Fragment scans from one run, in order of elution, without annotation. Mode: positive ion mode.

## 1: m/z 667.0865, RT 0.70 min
# m/e  RA
477.9934  36
540.0076  106
622.0298  1000
623.0329  159

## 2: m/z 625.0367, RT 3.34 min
# m/e  RA
477.9891  41
540.0065  102
558.0161  40
622.0289  1000
623.0316  185

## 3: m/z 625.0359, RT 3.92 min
# m/e  RA
477.9881  46
540.0057  121
558.0169  43
622.0289  1000
623.0320  180

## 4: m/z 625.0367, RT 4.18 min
# m/e  RA
477.9881  39
540.0059  109
558.0159  39
622.0288  1000
623.0314  180

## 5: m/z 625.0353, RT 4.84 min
# m/e  RA
477.9884  40
540.0056  104
558.0154  39
622.0289  1000
623.0321  174

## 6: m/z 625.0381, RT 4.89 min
# m/e  RA
477.9885  42
540.0052  111
558.0161  38
622.0291  1000
623.0320  173

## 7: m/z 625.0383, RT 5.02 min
# m/e  RA
477.9893  43
540.0062  112
558.0164  40
622.0290  1000
623.0317  176

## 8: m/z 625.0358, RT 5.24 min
# m/e  RA
477.9890  38
540.0054  109
558.0164  39
622.0290  1000
623.0323  177

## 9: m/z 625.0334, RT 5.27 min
# m/e  RA
477.9893  45
540.0059  109
558.0167  41
622.0289  1000
623.0317  174

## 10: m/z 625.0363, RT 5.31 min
# m/e  RA
477.9898  42
540.0060  110
558.0164  43
622.0291  1000
623.0320  172

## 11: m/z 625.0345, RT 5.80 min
# m/e  RA
477.9895  42
540.0062  114
558.0158  40
622.0294  1000
623.0321  180

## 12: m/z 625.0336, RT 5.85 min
# m/e  RA
477.9884  41
540.0054  104
558.0182  38
622.0289  1000
623.0317  165

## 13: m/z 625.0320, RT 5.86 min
# m/e  RA
477.9889  44
540.0053  113
558.0154  42
622.0286  1000
623.0315  172

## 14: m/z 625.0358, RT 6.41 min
# m/e  RA
477.9891  41
540.0056  102
558.0159  36
622.0292  1000
623.0319  177

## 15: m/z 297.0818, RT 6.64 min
# m/e  RA
91.0588  144
207.0274  90
225.0386  382
226.0413  98
227.0364  109
248.9923  105
265.0207  288
266.0193  73
266.9986  717
267.9991  223
268.9985  108
281.0504  521
283.0299  1000
284.0305  406
285.0298  188

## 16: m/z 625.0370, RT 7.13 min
# m/e  RA
477.9889  50
540.0060  121
558.0162  47
622.0291  1000
623.0322  185

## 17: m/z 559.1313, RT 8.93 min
# m/e  RA
223.0635  116
224.0616  41
225.0601  103
226.0418  40
227.0394  25
268.9969  26
285.0023  26
286.0050  27
287.0049  59
299.0618  63
300.0601  44
301.0607  75
301.2132  36
302.0614  24
355.0664  49
357.0655  94
358.0663  31
559.1310  1000

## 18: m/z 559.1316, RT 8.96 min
# m/e  RA
73.0484  19
223.0625  78
224.0643  37
225.0590  62
226.0422  19
227.0408  33
285.0069  32
286.0084  26
287.0064  40
299.0610  47
300.0638  34
301.0593  63
302.0611  19
355.0706  48
356.0682  35
357.0688  116
358.0698  25
559.1306  1000

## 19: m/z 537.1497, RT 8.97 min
# m/e  RA
167.0548  90
207.0343  86
223.0629  703
224.0643  159
225.0414  305
226.0410  114
266.9989  213
281.0501  212
285.0096  757
286.0068  156
287.0101  96
299.0604  701
300.0630  215
355.0703  1000
356.0708  432
357.0682  251
359.0288  86
371.1010  198

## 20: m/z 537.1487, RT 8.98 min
# m/e  RA
73.0476  162
149.0444  79
223.0646  687
224.0659  111
225.0414  502
266.9978  94
281.0493  175
285.0079  625
286.0105  240
287.0048  103
299.0606  683
300.0631  175
301.0573  100
355.0695  1000
356.0705  315
357.0658  182
371.0976  97
372.1004  102

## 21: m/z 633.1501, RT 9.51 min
# m/e  RA
223.0629  81
224.0638  38
225.0489  37
285.0092  33
286.0089  23
287.0045  46
299.0604  57
300.0640  49
301.0602  58
343.0186  18
355.0680  95
356.0700  51
357.0690  155
358.0676  47
360.0302  20
361.0269  39
373.0974  45
633.1498  1000

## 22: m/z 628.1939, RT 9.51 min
# m/e  RA
223.0623  541
224.0641  98
225.0424  247
266.9980  91
281.0513  134
285.0091  371
286.0101  83
297.0813  80
299.0606  499
300.0619  111
301.0597  74
355.0693  1000
356.0700  371
357.0671  214
359.0283  229
371.1007  235
372.1009  75
429.0868  101

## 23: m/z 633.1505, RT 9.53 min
# m/e  RA
223.0626  74
224.0646  38
225.0569  51
227.0392  28
285.0069  49
286.0068  26
287.0062  52
299.0620  60
300.0633  37
301.0585  58
355.0685  81
356.0684  75
357.0667  164
358.0670  54
360.0275  23
361.0251  35
373.0972  36
633.1505  1000

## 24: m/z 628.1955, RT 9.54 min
# m/e  RA
223.0627  500
224.0637  91
225.0432  228
266.9994  100
281.0512  131
285.0084  349
286.0089  82
297.0832  68
299.0604  441
300.0609  93
355.0694  1000
356.0702  300
357.0689  188
359.0289  224
360.0290  71
371.1013  192
373.0922  60
429.0891  82

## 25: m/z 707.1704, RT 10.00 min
# m/e  RA
223.0621  56
225.0421  26
227.0412  20
285.0095  24
299.0634  42
300.0611  30
301.0588  39
355.0690  63
356.0711  50
357.0677  92
358.0681  35
359.0271  30
360.0277  23
361.0235  50
373.0967  33
429.0882  24
431.0847  24
707.1684  1000

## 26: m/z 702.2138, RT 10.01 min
# m/e  RA
167.0549  92
223.0628  465
224.0631  124
225.0434  142
281.0499  155
285.0090  311
297.0823  103
299.0613  409
300.0602  134
341.0146  104
355.0700  1000
356.0705  377
357.0652  152
359.0280  419
360.0266  108
371.1007  336
373.0928  89
429.0898  235

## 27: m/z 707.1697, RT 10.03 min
# m/e  RA
223.0629  43
224.0645  19
225.0542  32
285.0098  37
286.0115  18
299.0642  49
300.0620  36
301.0593  32
355.0684  62
356.0688  59
357.0662  99
358.0690  29
359.0286  32
360.0274  21
361.0264  40
373.0964  29
431.0876  23
707.1697  1000

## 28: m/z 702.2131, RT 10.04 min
# m/e  RA
149.0448  78
223.0625  406
225.0417  156
281.0495  119
285.0085  254
297.0823  96
299.0611  426
300.0607  128
341.0152  103
355.0695  1000
356.0691  293
357.0674  172
359.0290  368
360.0294  111
361.0262  82
371.1024  230
429.0900  176
430.0875  94

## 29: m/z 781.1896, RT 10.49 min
# m/e  RA
223.0620  77
224.0629  36
281.0525  36
285.0089  56
299.0630  109
300.0599  58
301.0580  61
355.0697  162
356.0697  112
357.0676  160
359.0273  60
360.0274  63
361.0258  62
372.0986  39
373.0974  48
429.0916  37
431.0854  44
781.1872  1000

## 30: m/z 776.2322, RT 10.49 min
# m/e  RA
223.0632  348
225.0443  101
281.0497  119
285.0093  209
297.0808  105
299.0609  465
300.0608  118
341.0179  96
355.0693  1000
356.0703  331
357.0666  183
359.0280  379
360.0283  121
371.1007  337
372.1017  143
429.0891  199
430.0903  95
445.1208  85

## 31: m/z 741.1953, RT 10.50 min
# m/e  RA
147.0646  138
149.0438  350
167.0539  242
225.0420  200
239.0945  313
281.0487  231
299.0611  1000
300.0617  242
301.0572  118
341.0168  143
344.9749  143
355.0700  219
359.0282  557
360.0272  175
361.0242  118
415.0358  326
416.0356  134
429.0878  122

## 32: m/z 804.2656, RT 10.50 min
# m/e  RA
184.0728  1000
185.0757  82
661.6154  221
662.6146  100

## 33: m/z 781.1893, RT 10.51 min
# m/e  RA
223.0628  74
224.0618  45
285.0096  58
287.0056  57
299.0611  131
300.0602  70
301.0607  65
355.0705  152
356.0686  145
357.0689  133
358.0719  60
359.0304  54
360.0262  46
361.0264  71
371.1001  52
373.0989  69
431.0909  47
781.1890  1000

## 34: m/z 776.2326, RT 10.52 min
# m/e  RA
223.0623  367
224.0642  103
281.0511  129
285.0096  292
299.0614  522
300.0611  128
301.0563  101
341.0170  116
355.0690  1000
356.0703  347
357.0688  224
359.0294  368
360.0298  137
371.1008  344
372.1027  140
429.0881  276
430.0884  122
445.1209  136

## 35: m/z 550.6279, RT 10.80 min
# m/e  RA
548.0488  46
550.6302  1000

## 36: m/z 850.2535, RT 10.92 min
# m/e  RA
223.0634  229
281.0500  103
285.0093  180
297.0819  108
299.0605  371
300.0619  96
341.0166  89
355.0696  1000
356.0708  397
357.0683  209
359.0284  328
360.0281  92
371.1009  471
372.1011  164
373.0876  82
429.0891  238
430.0889  97
445.1208  146

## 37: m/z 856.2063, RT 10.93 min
# m/e  RA
223.0615  68
285.0062  66
299.0614  133
300.0654  60
301.0602  86
355.0702  267
356.0699  205
357.0678  315
358.0686  124
359.0284  86
360.0309  87
361.0244  98
371.1012  124
372.1021  61
373.0975  124
429.0868  57
431.0884  71
856.2093  1000

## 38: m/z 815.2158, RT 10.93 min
# m/e  RA
147.0630  123
149.0425  224
167.0567  215
184.0722  178
221.0831  132
225.0408  101
239.0943  454
240.0953  104
281.0518  235
285.0077  329
299.0603  571
300.0616  181
355.0700  1000
356.0686  346
357.0688  253
359.0260  259
360.0288  133
415.0377  184

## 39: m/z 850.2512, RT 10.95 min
# m/e  RA
223.0630  227
225.0445  74
281.0518  109
285.0097  193
297.0838  78
299.0615  333
341.0174  92
355.0695  1000
356.0694  314
357.0682  199
359.0285  312
360.0284  129
371.1013  339
372.1020  112
373.0932  79
429.0890  231
430.0882  96
445.1223  116

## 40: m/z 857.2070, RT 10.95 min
# m/e  RA
285.0093  43
299.0609  42
301.0591  39
355.0704  88
356.0698  56
357.0690  122
358.0728  43
359.0695  36
361.0252  70
362.0293  37
373.1041  42
855.2070  1000
857.2056  601

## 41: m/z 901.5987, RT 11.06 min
# m/e  RA
87.0433  51
263.2373  49
599.5019  134
600.5068  83
601.5206  198
602.5294  120
603.5415  57
897.7543  254
898.7579  426
899.6339  58
899.7587  210
901.5947  1000

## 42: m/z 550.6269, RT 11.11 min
# m/e  RA
282.2816  42
339.1811  37
550.6288  1000

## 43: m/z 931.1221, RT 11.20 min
# m/e  RA
263.2376  34
337.1654  61
533.3243  29
599.5065  87
600.5104  35
601.5226  143
602.5161  25
649.4061  24
765.4920  31
877.7164  38
927.8011  31
928.6423  38
931.1206  1000

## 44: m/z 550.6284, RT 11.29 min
# m/e  RA
550.5369  58
550.6290  1000

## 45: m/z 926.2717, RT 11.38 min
# m/e  RA
223.0627  229
281.0494  110
285.0090  99
297.0838  108
299.0612  287
355.0696  1000
356.0704  394
357.0686  256
359.0288  355
360.0302  104
371.1016  505
372.1018  185
373.0965  127
429.0891  399
430.0891  159
431.0879  102
445.1192  168
446.1198  88

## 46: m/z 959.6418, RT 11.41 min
# m/e  RA
80.9483  47
475.2803  32
533.3242  40
591.3775  51
649.4084  40
903.7433  224
904.7468  158
937.1439  30
959.6401  1000

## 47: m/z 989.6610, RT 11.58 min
# m/e  RA
87.0454  66
157.1218  68
649.4198  64
707.4448  76
881.5768  66
903.7523  114
986.6695  68
987.6809  68
989.6661  1000

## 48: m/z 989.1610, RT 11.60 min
# m/e  RA
533.3317  40
591.3745  42
903.7398  52
904.7421  43
989.1658  1000

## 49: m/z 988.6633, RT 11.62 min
# m/e  RA
903.7403  54
904.7573  55
986.1863  59
986.6821  73
988.6555  1000

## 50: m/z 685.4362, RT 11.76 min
# m/e  RA
685.4368  1000

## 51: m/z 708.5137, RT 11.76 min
# m/e  RA
439.2003  106
440.1968  45
495.2651  694
496.2716  155
497.2762  34
551.3292  904
552.3325  364
553.3358  68
607.3901  986
608.3935  472
609.3998  100
663.4560  1000
664.4591  452
665.4661  107

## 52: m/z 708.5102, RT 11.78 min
# m/e  RA
439.1965  115
440.2041  97
495.2661  952
496.2686  334
497.2793  59
498.2812  40
551.3327  1000
552.3336  418
553.3282  77
607.3175  41
607.3922  883
608.3969  376
609.4023  68
663.4559  940
664.4035  53
664.4623  372
665.4655  78

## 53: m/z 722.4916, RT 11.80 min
# m/e  RA
495.2665  120
496.2706  47
551.3286  129
552.3324  60
607.3920  162
608.3925  83
663.4514  81
685.4384  1000
686.4417  292

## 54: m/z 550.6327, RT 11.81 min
# m/e  RA
550.6285  1000

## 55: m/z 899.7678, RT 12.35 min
# m/e  RA
321.2375  91
579.5455  36
599.4844  35
601.5169  41
615.4999  71
828.7196  52
897.7640  203
899.7698  1000

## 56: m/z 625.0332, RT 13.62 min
# m/e  RA
477.9900  42
540.0057  108
558.0175  40
622.0291  1000
623.0318  175

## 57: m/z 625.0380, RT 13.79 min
# m/e  RA
477.9886  42
540.0063  106
558.0159  38
622.0287  1000
623.0317  182

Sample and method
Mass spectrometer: maXis
Study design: Untargeted metabolomics survey of fermented liquids, beverages and infant formulas from the Global FoodOmics project, extracted with ethanol. The runs cover many different food types with no treatment design; blanks and standard mixes are included.
Method: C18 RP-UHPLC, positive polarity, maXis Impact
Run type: blank
Title: GFOP - Food - Plate18 fermentedLQ
MassIVE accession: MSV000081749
